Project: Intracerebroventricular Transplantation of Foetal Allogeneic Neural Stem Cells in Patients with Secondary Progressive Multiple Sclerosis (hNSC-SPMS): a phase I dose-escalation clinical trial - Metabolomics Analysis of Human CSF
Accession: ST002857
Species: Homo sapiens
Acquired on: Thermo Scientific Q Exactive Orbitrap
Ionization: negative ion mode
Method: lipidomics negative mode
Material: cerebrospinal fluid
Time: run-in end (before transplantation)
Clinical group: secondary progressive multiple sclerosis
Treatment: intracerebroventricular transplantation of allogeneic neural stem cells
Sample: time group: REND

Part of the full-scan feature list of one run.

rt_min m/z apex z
3.33 288.1820 2.0e4 -
3.33 393.9632 1.9e4 -
3.33 250.1563 1.9e4 -
3.33 453.3953 1.8e4 -
3.33 156.1021 1.5e4 -
3.33 330.9838 1.5e4 -
3.33 175.0869 1.4e4 -
3.33 156.9800 1.2e4 -
3.34 563.1298 7.8e4 -
3.34 767.2061 6.0e4 1
3.34 1025.1651 5.7e4 -
3.34 299.0066 5.5e4 -
3.34 365.0320 3.8e4 -
3.34 376.9879 3.0e4 -
3.34 441.0180 2.8e4 -
3.34 377.0039 2.3e4 -
3.34 534.3549 1.9e4 -
3.34 262.1562 1.7e4 -
3.34 218.0427 1.6e4 -
3.34 194.0928 1.5e4 -
3.34 127.0865 1.4e4 -
3.34 167.0193 1.2e4 -
3.35 344.9994 5.7e4 -
3.35 374.9926 4.8e4 -
3.35 174.0013 2.9e4 -
3.35 375.0425 1.7e4 -
3.36 146.9650 7.3e4 -
3.36 329.0219 5.2e4 -
3.36 353.3429 3.9e4 -
3.36 171.1132 2.9e4 -
3.36 337.2366 2.3e4 -
3.36 509.1191 1.5e4 -
3.36 674.0983 1.5e4 -
3.36 150.0551 1.4e4 -
3.36 318.9943 3.1e4 -
3.36 583.1021 2.7e4 -
3.36 222.6794 2.4e4 -
3.36 993.1746 2.3e4 1
3.36 378.9845 2.0e4 -
3.36 271.9410 1.8e4 -
3.36 331.0195 1.7e4 -
3.36 427.0027 1.4e4 -
3.36 1087.1287 1.4e4 -
3.37 269.0134 4.0e4 -
3.37 253.1559 1.2e4 -
3.38 1042.2443 9.4e4 1
3.38 1015.2260 7.5e4 1
3.38 174.9917 3.1e4 -
3.38 879.1419 1.5e4 -
3.38 750.1347 1.3e4 -
3.38 244.1555 1.3e4 -
3.38 199.1085 1.2e4 -
3.39 1025.2549 4.8e4 1
3.39 727.1095 4.8e4 1
3.39 222.9768 3.9e4 -
3.39 237.0288 2.4e4 -
3.39 346.0122 1.6e4 -
3.39 449.0983 1.5e4 -
3.39 270.1465 1.2e4 -
3.39 164.0709 1.2e4 -
3.39 142.0863 1.2e4 -
3.39 535.0993 1.1e4 -
3.39 345.0344 4.8e4 -
3.39 361.0121 2.5e4 -
3.39 261.1458 1.8e4 -
3.39 125.0708 1.4e4 -
3.39 209.0929 1.3e4 -
3.39 161.0712 1.3e4 -
3.40 360.0174 3.5e4 -
3.40 177.9675 1.9e4 -
3.40 400.9987 1.9e4 -
3.40 254.9486 1.7e4 -
3.40 935.1139 1.5e4 -
3.40 199.0458 1.5e4 -
3.40 956.1188 1.4e4 -
3.40 235.1451 1.2e4 -
3.40 475.3829 1.2e4 -
3.40 231.0905 1.1e4 -
3.41 819.1586 2.6e4 -
3.41 580.0708 1.9e4 -
3.41 380.0056 9.8e3 -
3.41 312.1725 9.1e3 -
3.41 367.3586 5.4e4 1
3.41 983.2085 2.5e4 1
3.41 394.9818 2.2e4 -
3.41 669.1194 2.0e4 -
3.43 1090.2451 4.2e4 1
3.43 159.0141 3.0e4 -
3.43 213.1242 1.3e4 -
3.43 200.1734 9.2e3 -
3.44 1117.2644 5.5e4 1
3.44 1116.2649 4.7e4 -
3.44 237.9923 3.6e4 -
3.44 1089.2448 3.2e4 -
3.44 1099.2729 1.8e4 1
3.44 229.9297 1.7e4 -
3.44 182.0929 1.2e4 -
3.44 183.1021 1.1e4 -
3.44 185.0814 1.0e4 -
3.44 596.1021 9.9e3 -
3.44 172.9935 2.1e4 -
3.44 171.0142 1.2e4 -
3.44 206.0932 1.2e4 -
3.44 1176.1811 1.2e4 -
3.44 271.2284 1.1e4 -
3.44 187.0971 1.0e4 -
3.45 474.3883 6.8e4 -
3.45 381.3743 2.6e4 -
3.45 818.1819 1.6e4 -
3.45 212.9477 1.4e4 -
3.45 203.9905 1.1e4 -
3.45 347.9742 1.0e4 -
3.46 320.9550 1.3e4 -
3.46 1045.1761 1.0e4 -
3.46 275.0455 1.0e4 -
3.46 519.3912 4.2e4 -
3.46 191.9834 2.7e4 -
3.46 284.9909 2.4e4 -
3.46 188.9713 1.7e4 -
3.46 200.1288 1.2e4 -
3.46 1119.2106 1.2e4 -
3.46 167.0194 1.1e4 -
3.46 373.0633 1.1e4 -
3.46 304.9789 1.0e4 -
3.47 140.0819 8.2e3 -
3.48 1190.2844 2.7e4 1
3.48 1165.2634 2.0e4 1
3.48 1163.2645 1.7e4 1
3.48 272.1509 1.2e4 -
3.48 202.0982 1.1e4 -
3.48 205.9974 1.1e4 -
3.48 1087.1288 9.9e3 -
3.48 270.2160 9.8e3 -
3.49 202.1080 1.4e4 -
3.49 175.0870 1.1e4 -
3.49 317.9771 1.1e4 -
3.49 251.1404 7.9e3 -
3.49 534.4095 1.0e5 1
3.49 278.1881 8.8e3 -
3.50 224.0321 6.7e4 -
3.50 520.3938 1.6e4 -
3.50 1118.2119 1.6e4 -
3.50 346.0014 1.3e4 -
3.50 320.9908 1.3e4 -
3.50 205.1593 1.2e4 -
3.50 1030.1961 1.2e4 -
3.50 1003.1718 1.1e4 -
3.51 1115.2140 2.7e4 1
3.51 202.1444 1.1e4 -
3.51 152.9357 8.9e3 -
3.52 593.3735 3.7e4 1
3.52 395.3898 1.5e4 -
3.52 879.1451 1.3e4 -
3.52 226.1083 1.2e4 -
3.52 448.0650 8.9e3 -
3.52 965.1974 8.6e4 1
3.52 265.1561 1.2e4 -
3.52 1264.3027 1.2e4 1
3.52 245.1509 1.1e4 -
3.52 223.1086 1.1e4 -
3.52 160.0971 9.7e3 -
3.52 147.0554 9.3e3 -
3.52 145.0860 7.9e3 -
3.53 194.0930 1.2e4 -
3.53 1029.1968 1.1e4 -
3.53 242.1399 1.1e4 -
3.53 205.0979 1.1e4 -
3.53 173.0814 1.0e4 -
3.53 375.0428 1.0e4 -
3.54 551.0331 1.1e4 -
3.54 728.1100 1.0e4 -
3.54 168.0771 7.4e3 -
3.54 1117.2125 2.6e4 -
3.54 432.1245 9.2e3 -
3.55 817.1807 1.2e4 -
3.56 187.0971 9.6e3 -
3.56 286.0030 8.8e3 -
3.57 270.2160 1.0e4 -
3.57 255.1718 1.0e4 -
3.57 336.9681 9.4e3 -
3.57 189.9838 1.7e4 -
3.57 177.9811 1.3e4 -
3.57 185.0301 1.2e4 -
3.57 284.1704 1.1e4 -
3.57 169.0863 1.1e4 -
3.57 148.0507 9.7e3 -
3.58 196.1087 1.2e4 -
3.58 154.9328 8.4e3 -
3.59 547.4227 3.2e4 1
3.59 198.1244 1.0e4 -
3.60 207.0107 9.3e3 -
3.60 375.0430 8.8e3 -
3.60 473.2186 8.6e3 -
3.60 167.8336 8.0e3 -
3.62 240.1607 1.1e4 -
3.62 184.1337 9.7e3 -
3.62 202.1444 8.2e3 -
3.63 617.4831 5.1e4 -
3.63 245.1509 8.8e3 -
3.63 177.9812 7.8e3 -
3.64 773.6346 1.1e4 -
3.64 350.9484 1.1e4 -
3.65 373.0633 9.0e3 -
3.65 779.5176 9.0e3 -
3.65 214.1084 8.9e3 -
3.65 479.2554 7.4e3 -
3.66 188.0825 1.1e4 -
3.66 142.0863 9.0e3 -
3.66 233.1547 8.4e3 -
3.66 215.0926 8.1e3 -
3.66 139.0502 7.5e3 -
3.67 224.0322 6.7e4 -
3.67 655.5529 2.9e4 1
3.67 185.0814 1.1e4 -
3.67 779.5725 1.0e4 -
3.67 159.1018 1.0e4 -
3.67 485.0038 9.4e3 -
3.67 187.1334 7.9e3 -
3.67 177.0663 7.3e3 -
3.67 140.0819 8.6e3 -
3.67 221.0488 7.5e3 -
3.68 618.4857 2.6e4 1
3.68 281.1250 9.2e3 -
3.68 509.1192 9.0e3 -
3.68 131.0702 8.4e3 -
3.69 365.2189 7.1e3 -
3.69 233.1296 6.5e3 -
3.70 336.9682 8.7e3 -
3.71 167.8336 9.7e3 -
3.71 192.8559 8.4e3 -
3.71 148.0507 7.7e3 -
3.71 701.5414 6.3e4 1
3.71 605.4469 1.5e4 -
3.71 171.0142 1.1e4 -
3.71 169.0862 8.6e3 -
3.71 723.5650 8.5e3 -
3.72 683.5844 2.6e4 1
3.72 782.5474 1.5e4 1
3.72 145.0860 1.0e4 -
3.72 391.1922 9.2e3 -
3.73 223.3758 1.1e4 -
3.73 475.3839 8.3e3 -
3.74 425.2767 9.7e3 -
3.74 175.1333 9.6e3 -
3.74 272.1507 9.3e3 -
3.74 387.0978 8.4e3 -
3.74 202.1444 7.4e3 -
3.74 673.5640 1.2e4 -
3.74 674.5675 1.2e4 -
3.74 755.5280 1.2e4 -
3.74 202.0982 8.5e3 -
3.75 678.5536 6.6e4 -
3.75 704.5692 6.2e4 1
3.75 177.9675 1.0e4 -
3.75 764.5354 9.5e3 -
3.76 688.5808 4.4e4 -
3.76 643.5770 2.7e4 -
3.76 270.2160 8.2e3 -
3.76 357.1417 7.5e3 -
3.76 441.2537 7.4e3 -
3.76 690.5800 7.2e3 -
3.77 173.0813 9.8e3 -
3.77 302.1976 9.3e3 -
3.77 680.5507 2.4e4 -
3.77 184.1337 1.0e4 -
3.77 177.9811 9.8e3 -
3.78 642.5761 9.2e4 -
3.78 761.5616 7.5e4 1
3.78 687.5796 6.5e4 -
3.78 187.1082 1.1e4 -
3.78 339.3272 8.5e3 -
3.79 519.1038 1.0e4 -
3.79 182.0928 7.7e3 -
3.79 320.9551 7.2e3 -
3.80 689.5799 2.1e4 -
3.80 243.1352 9.8e3 -
3.80 391.3160 8.9e3 -
3.80 194.0931 8.6e3 -
3.80 365.2189 7.4e3 -
3.80 478.2170 7.3e3 -
3.80 225.1858 6.6e3 -
3.80 224.0321 6.2e4 -
3.80 679.5482 5.6e4 -
3.80 788.6738 1.6e4 -
3.80 247.0138 1.1e4 -
3.80 200.1733 7.0e3 -
3.81 717.6148 2.0e4 -
3.81 763.5638 1.9e4 -
3.81 845.6377 1.4e4 -
3.81 822.6505 1.1e4 -
3.81 479.2558 1.1e4 -
3.81 485.0039 9.2e3 -
3.81 156.9801 8.2e3 -
3.81 175.1333 8.1e3 -
3.81 346.0122 8.0e3 -
3.81 340.2037 7.7e3 -
3.81 509.1189 7.4e3 -
3.81 285.2711 1.1e4 -
3.81 432.1245 1.1e4 -
3.81 391.3056 1.1e4 -
3.81 270.2525 7.2e3 -
3.82 905.6591 1.3e4 -
3.83 535.4116 1.3e4 -
3.83 691.5661 1.0e4 -
3.83 503.2025 9.9e3 -
3.83 259.1219 7.5e3 -
3.84 715.6110 1.1e5 1
3.84 737.5179 1.0e4 -
3.84 673.0986 9.5e3 -
3.84 215.0926 8.5e3 -
3.84 140.0818 8.2e3 -
3.84 846.6401 9.7e3 -
3.84 357.1418 8.3e3 -
3.84 646.1322 6.6e3 -
3.85 167.8336 7.6e3 -
3.85 301.0242 7.4e3 -
3.86 198.1244 8.8e3 -
3.87 279.1719 8.5e3 -
3.87 204.1237 8.4e3 -
3.87 649.0103 8.5e3 -
3.87 214.1083 7.6e3 -
3.88 282.2524 8.6e3 -
3.88 196.1086 8.3e3 -
3.88 143.0815 7.7e3 -
3.88 245.1062 7.5e3 -
3.89 177.9674 8.6e3 -
3.89 253.1559 8.4e3 -
3.90 773.6351 2.3e4 -
3.90 478.2172 1.2e4 -
3.90 273.9790 1.0e4 -
3.90 142.0499 8.7e3 -
3.90 175.0969 8.4e3 -
3.90 302.1977 7.2e3 -
3.90 848.6676 1.6e4 1
3.90 823.6475 1.0e4 -
3.90 243.1796 8.4e3 -
3.90 375.0430 6.8e3 -
3.91 906.6614 1.3e4 -
3.91 391.3169 9.4e3 -
3.91 142.0863 8.3e3 -
3.91 237.0287 8.1e3 -
3.92 821.6484 1.9e4 -
3.92 195.9691 1.1e4 -
3.92 418.1959 1.0e4 -
3.92 219.1136 8.9e3 -
3.92 371.1572 8.2e3 -
3.92 300.0266 8.2e3 -
3.92 135.0471 7.7e3 -
3.92 300.1821 6.9e3 -
3.93 135.0552 8.6e3 -
3.93 240.1607 6.9e3 -
3.93 228.1110 6.5e3 -
3.93 242.1397 8.3e3 -
3.93 162.0664 6.9e3 -
3.94 787.6743 3.5e4 -
3.94 207.0106 1.6e4 -
3.94 187.1334 9.8e3 -
3.94 340.2038 8.5e3 -
3.94 171.1212 7.9e3 -
3.95 860.7104 1.5e4 -
3.95 279.1638 8.2e3 -
3.95 243.1352 8.7e3 -
3.95 226.1196 8.5e3 -
3.95 196.1087 8.1e3 -
3.96 535.4098 1.5e4 -
3.96 271.2284 1.1e4 -
3.96 572.1129 1.0e4 -
3.96 929.7691 9.7e3 -
3.96 171.0142 9.3e3 -
3.96 360.9771 8.9e3 -
3.96 520.3918 8.0e3 -
3.97 859.7081 2.4e4 -
3.97 320.9550 9.5e3 -
3.97 425.2766 8.4e3 -
3.97 391.3061 1.0e4 -
3.97 182.1179 8.5e3 -
3.97 152.0819 8.0e3 -
3.98 774.6375 1.3e4 -
3.98 223.3756 1.2e4 -
3.98 1098.9587 9.4e3 -
3.98 202.0981 9.3e3 -
3.98 190.9854 9.3e3 -
3.98 378.9844 9.2e3 -
3.98 302.1978 8.3e3 -
3.98 672.1012 7.4e3 -
3.99 224.0321 6.1e4 -
3.99 273.9790 8.1e3 -
4.00 509.1190 9.5e3 -
4.00 170.9104 8.9e3 -
4.00 194.1181 7.9e3 -
4.00 235.1452 6.8e3 -
4.00 156.0658 1.3e4 -
4.00 265.9473 9.3e3 -
4.00 327.1928 7.5e3 -
4.01 160.0970 9.6e3 -
4.01 247.0137 9.1e3 -
4.01 243.1796 8.5e3 -
4.01 245.9840 6.9e3 -
4.01 353.2004 6.7e3 -
4.02 275.0454 1.3e4 -
